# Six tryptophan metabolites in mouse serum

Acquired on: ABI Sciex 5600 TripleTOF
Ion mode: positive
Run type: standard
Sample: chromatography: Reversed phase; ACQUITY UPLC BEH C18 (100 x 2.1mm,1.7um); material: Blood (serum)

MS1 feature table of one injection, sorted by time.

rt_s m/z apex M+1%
596 187.9234 5.7e1 -
599 237.1470 7.5e1 -
601 73.0279 3.9e2 -
601 171.9928 2.7e2 -
601 125.9859 2.6e2 -
601 59.0494 1.9e2 -
601 108.9605 1.5e2 -
601 352.2360 1.5e2 -
601 87.9359 1.3e2 -
601 120.9668 1.1e2 -
604 122.9635 8.2e2 15
604 186.9559 5.8e2 -
604 67.0215 3.4e2 -
604 68.9933 3.4e2 -
604 190.9328 3.3e2 -
604 293.8561 2.8e2 -
604 437.2323 2.6e2 -
604 417.2464 2.6e2 -
604 303.8848 2.5e2 -
604 269.1361 2.5e2 -
604 267.1582 2.3e2 -
604 193.1582 2.3e2 -
604 409.2796 1.9e2 -
604 253.1785 1.8e2 -
604 204.0986 1.4e2 -
604 445.2386 1.3e2 -
604 415.2347 1.3e2 -
604 77.9982 1.3e2 -
604 363.1690 1.2e2 -
604 195.1348 1.1e2 -
604 75.0437 8.2e1 -
606 215.1245 4.6e2 -
606 299.1097 4.0e2 -
606 82.9963 3.2e2 -
606 150.1274 2.9e2 -
606 781.5580 2.4e2 -
606 291.1581 2.0e2 -
606 223.9884 2.0e2 -
606 213.0745 2.0e2 -
606 325.1978 1.7e2 -
606 82.0127 1.6e2 -
606 140.9626 1.3e2 -
606 388.2438 1.3e2 -
606 505.3350 1.2e2 -
606 111.0098 9.9e1 -
606 245.0773 8.3e1 -
606 129.0520 8.1e1 -
608 425.1680 5.8e2 23
608 305.1548 3.4e2 -
608 489.3041 3.2e2 -
608 258.8870 2.3e2 -
608 275.8883 2.2e2 -
608 278.8933 1.9e2 -
608 109.1008 1.9e2 -
608 237.8646 1.2e2 -
608 160.9624 1.1e2 -
608 115.9398 9.2e1 -
608 167.9166 8.6e1 -
608 227.1241 8.6e1 -
611 151.0744 5.0e2 -
611 363.0764 3.2e2 -
611 285.1324 2.9e2 -
611 233.1503 2.1e2 -
611 69.0148 1.1e2 -
611 89.5074 7.5e1 -
613 115.0745 5.1e1 -
615 202.2160 1.5e2 -
615 327.1386 1.1e2 -
618 257.1353 7.5e2 -
618 783.5691 2.3e2 -
618 81.9370 1.9e2 -
618 235.1281 1.5e2 -
618 459.2522 1.3e2 -
618 347.1811 1.3e2 -
618 325.1619 1.1e2 -
618 323.1469 1.1e2 -
618 223.1676 8.5e1 -
618 109.9430 8.4e1 -
618 272.1540 6.9e1 -
618 209.1530 5.2e1 -
620 244.1917 1.2e3 -
620 365.1958 4.8e2 -
620 329.1585 4.3e2 -
620 309.2288 3.2e2 -
620 351.2380 3.0e2 -
620 295.1523 3.0e2 -
620 209.1138 2.5e2 -
620 293.1322 2.0e2 -
620 371.3143 1.9e2 -
620 148.9322 1.9e2 -
620 79.0210 1.8e2 -
620 225.9130 1.6e2 -
620 432.2791 1.5e2 -
620 56.9415 1.4e2 -
620 356.2785 1.3e2 -
620 211.1678 1.2e2 -
620 785.5906 1.2e2 -
620 257.2478 1.1e2 -
620 223.1307 9.5e1 -
620 256.0799 9.0e1 -
